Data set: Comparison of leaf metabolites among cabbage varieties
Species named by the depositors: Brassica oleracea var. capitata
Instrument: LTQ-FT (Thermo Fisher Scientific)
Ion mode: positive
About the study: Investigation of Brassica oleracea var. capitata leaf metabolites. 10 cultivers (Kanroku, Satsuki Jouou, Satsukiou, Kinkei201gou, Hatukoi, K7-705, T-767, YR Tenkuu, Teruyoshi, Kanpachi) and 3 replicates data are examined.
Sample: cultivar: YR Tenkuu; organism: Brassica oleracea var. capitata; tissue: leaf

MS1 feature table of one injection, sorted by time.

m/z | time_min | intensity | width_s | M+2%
1121.730 | 34.25 | 1.6e4 | 118 | -
198.185 | 34.25 | 1.1e4 | 27 | -
239.211 | 34.25 | 7.4e3 | 16 | -
235.185 | 34.25 | 6.8e3 | 49 | -
199.029 | 34.25 | 6.5e3 | 19 | -
223.502 | 34.29 | 8.2e3 | 26 | -
1118.645 | 34.32 | 2.3e4 | 298 | 35
236.174 | 34.32 | 3.9e3 | 16 | -
223.506 | 34.36 | 9.5e3 | 28 | -
640.288 | 34.36 | 8.7e3 | 8 | -
235.173 | 34.39 | 9.0e3 | 71 | -
381.026 | 34.39 | 8.0e3 | 16 | -
540.605 | 34.42 | 1.3e4 | 18 | -
726.376 | 34.42 | 1.1e4 | 24 | -
241.074 | 34.42 | 9.0e3 | 16 | -
818.913 | 34.46 | 1.7e4 | 57 | -
608.267 | 34.46 | 1.0e4 | 29 | -
470.356 | 34.49 | 3.8e4 | 440 | -
1124.602 | 34.49 | 1.5e4 | 63 | -
469.347 | 34.49 | 1.3e4 | 37 | -
1104.704 | 34.49 | 1.3e4 | 144 | -
612.288 | 34.49 | 1.1e4 | 40 | -
843.454 | 34.49 | 9.5e3 | 18 | -
609.237 | 34.49 | 8.2e3 | 27 | -
611.264 | 34.49 | 7.7e3 | 75 | -
382.029 | 34.53 | 2.4e4 | 110 | -
1132.737 | 34.53 | 1.9e4 | 37 | -
249.206 | 34.53 | 1.6e4 | 39 | -
315.093 | 34.53 | 1.6e4 | 20 | -
377.048 | 34.53 | 9.1e3 | 26 | -
1101.761 | 34.53 | 7.1e3 | 16 | -
1147.758 | 34.56 | 7.6e3 | 10 | -
379.046 | 34.56 | 4.3e3 | 22 | -
143.118 | 34.60 | 8.6e3 | 54 | -
309.997 | 34.63 | 1.7e4 | 101 | -
380.037 | 34.70 | 2.0e4 | 24 | -
315.092 | 34.70 | 1.7e4 | 28 | -
239.212 | 34.70 | 7.6e3 | 16 | -
224.185 | 34.73 | 1.3e4 | 18 | -
726.345 | 34.73 | 1.2e4 | 20 | -
223.508 | 34.73 | 1.1e4 | 22 | -
360.149 | 34.73 | 7.5e3 | 12 | -
376.021 | 34.73 | 7.2e3 | 22 | -
540.938 | 34.76 | 1.0e4 | 22 | -
1146.752 | 34.80 | 9.8e3 | 41 | -
382.029 | 34.83 | 2.2e4 | 14 | -
241.074 | 34.83 | 1.1e4 | 58 | -
228.193 | 34.86 | 7.7e3 | 20 | -
249.206 | 34.90 | 2.0e4 | 12 | -
223.510 | 34.90 | 1.9e4 | 12 | -
726.377 | 34.93 | 7.9e3 | 20 | -
308.000 | 34.97 | 2.2e4 | 22 | -
610.273 | 34.97 | 2.0e4 | 26 | -
541.615 | 34.97 | 1.2e4 | 30 | -
810.953 | 34.97 | 9.6e3 | 20 | -
469.348 | 34.97 | 6.6e3 | 18 | -
228.196 | 35.00 | 3.0e4 | 20 | -
382.029 | 35.00 | 2.1e4 | 8 | -
1101.735 | 35.00 | 1.1e4 | 18 | -
609.235 | 35.00 | 1.0e4 | 26 | -
343.266 | 35.00 | 5.9e3 | 10 | -
609.315 | 35.03 | 6.3e3 | 36 | -
541.281 | 35.07 | 2.8e4 | 87 | -
612.207 | 35.07 | 1.8e4 | 10 | -
1123.718 | 35.07 | 1.3e4 | 91 | -
812.418 | 35.07 | 1.3e4 | 77 | -
540.604 | 35.07 | 8.8e3 | 16 | -
1123.749 | 35.07 | 6.1e3 | 16 | -
551.351 | 35.10 | 3.0e4 | 18 | -
811.903 | 35.10 | 1.4e4 | 32 | -
381.035 | 35.17 | 3.5e4 | 18 | -
551.853 | 35.20 | 2.2e4 | 56 | -
610.274 | 35.20 | 1.6e4 | 12 | -
834.406 | 35.20 | 9.3e3 | 16 | -
728.365 | 35.23 | 1.2e4 | 16 | -
378.017 | 35.23 | 9.0e3 | 34 | -
540.622 | 35.23 | 8.2e3 | 30 | -
1125.611 | 35.27 | 7.6e3 | 12 | -
224.185 | 35.30 | 1.4e4 | 32 | -
540.927 | 35.30 | 9.0e3 | 58 | -
1141.657 | 35.33 | 1.4e4 | 40 | -
611.276 | 35.33 | 5.4e3 | 16 | -
315.093 | 35.37 | 1.7e4 | 18 | -
693.448 | 35.37 | 1.7e4 | 89 | -
308.000 | 35.40 | 2.2e4 | 36 | -
223.509 | 35.43 | 8.5e3 | 14 | -
609.236 | 35.43 | 8.0e3 | 12 | -
647.392 | 35.43 | 5.1e3 | 14 | -
608.267 | 35.47 | 1.1e4 | 37 | -
727.330 | 35.47 | 7.7e3 | 60 | -
541.281 | 35.50 | 3.5e4 | 61 | -
1119.765 | 35.50 | 7.9e3 | 32 | -
324.207 | 35.50 | 7.2e3 | 18 | -
1101.765 | 35.50 | 7.1e3 | 12 | -
266.232 | 35.54 | 3.7e4 | 30 | -
381.035 | 35.57 | 3.4e4 | 24 | -
811.878 | 35.57 | 8.6e3 | 148 | -
377.052 | 35.60 | 5.8e3 | 14 | -
235.188 | 35.64 | 4.0e3 | 10 | -
249.206 | 35.67 | 2.4e4 | 14 | -
315.093 | 35.67 | 1.6e4 | 10 | -
545.943 | 35.67 | 7.3e3 | 8 | -
728.365 | 35.70 | 1.0e4 | 56 | -
235.185 | 35.70 | 9.1e3 | 66 | -
235.166 | 35.74 | 7.9e3 | 10 | -
1133.741 | 35.77 | 2.0e4 | 12 | -
843.454 | 35.77 | 1.3e4 | 28 | -
726.345 | 35.77 | 9.8e3 | 48 | -
1118.763 | 35.81 | 1.3e4 | 112 | -
198.185 | 35.81 | 9.1e3 | 22 | -
611.262 | 35.81 | 7.9e3 | 18 | -
381.035 | 35.84 | 3.2e4 | 12 | -
382.029 | 35.84 | 2.4e4 | 22 | -
612.289 | 35.84 | 1.1e4 | 73 | -
1146.751 | 35.87 | 1.3e4 | 40 | -
612.207 | 35.91 | 2.1e4 | 28 | -
377.046 | 35.91 | 8.2e3 | 24 | -
540.603 | 35.94 | 1.3e4 | 22 | -
1101.766 | 35.94 | 7.6e3 | 38 | -
249.206 | 36.01 | 1.9e4 | 8 | -
493.117 | 36.04 | 1.6e4 | 79 | -
1119.768 | 36.04 | 6.9e3 | 18 | -
309.997 | 36.08 | 1.7e4 | 18 | -
223.514 | 36.08 | 1.2e4 | 39 | -
540.956 | 36.08 | 7.2e3 | 34 | -
495.103 | 36.08 | 5.2e3 | 12 | -
382.037 | 36.08 | 4.4e3 | 14 | -
726.377 | 36.11 | 1.1e4 | 32 | -
609.234 | 36.11 | 8.8e3 | 50 | -
540.928 | 36.14 | 7.8e3 | 36 | -
1118.791 | 36.18 | 7.4e3 | 16 | -
811.440 | 36.18 | 6.9e3 | 36 | -
811.902 | 36.21 | 1.5e4 | 42 | -
610.305 | 36.21 | 1.1e4 | 124 | -
223.516 | 36.21 | 8.8e3 | 16 | -
381.035 | 36.25 | 2.9e4 | 8 | -
224.185 | 36.28 | 1.2e4 | 26 | -
382.029 | 36.31 | 2.4e4 | 26 | -
726.345 | 36.35 | 1.2e4 | 14 | -
551.351 | 36.38 | 2.9e4 | 15 | -
382.029 | 36.41 | 2.1e4 | 9 | -
266.235 | 36.41 | 9.1e3 | 10 | -
1102.622 | 36.41 | 7.6e3 | 15 | -
541.280 | 36.44 | 2.7e4 | 24 | -
280.248 | 36.44 | 1.5e4 | 14 | -
271.187 | 36.44 | 9.3e3 | 14 | -
621.353 | 36.47 | 3.4e4 | 10 | -
764.207 | 36.47 | 3.4e4 | 11 | -
790.379 | 36.47 | 3.2e4 | 9 | -
404.196 | 36.47 | 2.0e4 | 9 | -
432.237 | 36.47 | 1.9e4 | 14 | -
387.170 | 36.47 | 1.6e4 | 12 | -
266.231 | 36.50 | 3.2e4 | 27 | -
418.222 | 36.50 | 2.4e4 | 12 | -
315.093 | 36.50 | 2.1e4 | 54 | -
495.113 | 36.61 | 2.5e4 | 22 | -
382.029 | 36.64 | 2.7e4 | 23 | -
223.518 | 36.64 | 2.0e4 | 14 | -
726.345 | 36.64 | 1.5e4 | 22 | -
469.338 | 36.64 | 1.4e4 | 8 | -
380.022 | 36.73 | 3.6e4 | 14 | -
1495.789 | 36.73 | 3.3e4 | 27 | -
726.326 | 36.73 | 2.7e4 | 29 | -
309.997 | 36.73 | 2.4e4 | 60 | -
1101.621 | 36.73 | 2.2e4 | 28 | -
469.348 | 36.73 | 1.7e4 | 17 | -
610.260 | 36.76 | 3.2e4 | 231 | -
308.000 | 36.76 | 2.7e4 | 65 | -
235.173 | 36.76 | 1.2e4 | 25 | -
540.593 | 36.84 | 1.4e4 | 15 | -
470.356 | 36.90 | 2.2e4 | 11 | -
267.236 | 36.90 | 6.7e3 | 8 | -
551.351 | 36.95 | 3.9e4 | 28 | -
223.517 | 36.95 | 1.1e4 | 13 | -
315.093 | 36.98 | 1.7e4 | 38 | -
727.330 | 36.98 | 9.5e3 | 15 | -
382.029 | 37.00 | 2.5e4 | 10 | -
811.877 | 37.00 | 5.6e3 | 7 | -
249.206 | 37.03 | 2.0e4 | 14 | -
810.938 | 37.03 | 1.5e4 | 15 | -
470.357 | 37.09 | 3.4e4 | 99 | -
1124.723 | 37.09 | 1.1e4 | 24 | -
609.234 | 37.09 | 6.7e3 | 15 | -
493.116 | 37.12 | 1.2e4 | 37 | -
1118.764 | 37.12 | 1.1e4 | 55 | -
811.441 | 37.12 | 1.0e4 | 22 | -
345.282 | 37.12 | 9.7e3 | 13 | -
469.339 | 37.12 | 9.6e3 | 23 | -
540.604 | 37.15 | 1.4e4 | 16 | -
239.212 | 37.15 | 7.1e3 | 9 | -
476.262 | 37.18 | 9.8e3 | 7 | -
343.266 | 37.18 | 8.1e3 | 13 | -
610.274 | 37.21 | 1.9e4 | 9 | -
376.020 | 37.21 | 9.7e3 | 33 | -
1120.650 | 37.21 | 9.3e3 | 13 | -
812.420 | 37.24 | 1.5e4 | 75 | -
611.263 | 37.24 | 1.0e4 | 18 | -
382.029 | 37.27 | 2.7e4 | 16 | -
612.208 | 37.27 | 1.7e4 | 50 | -
224.185 | 37.30 | 1.2e4 | 58 | -
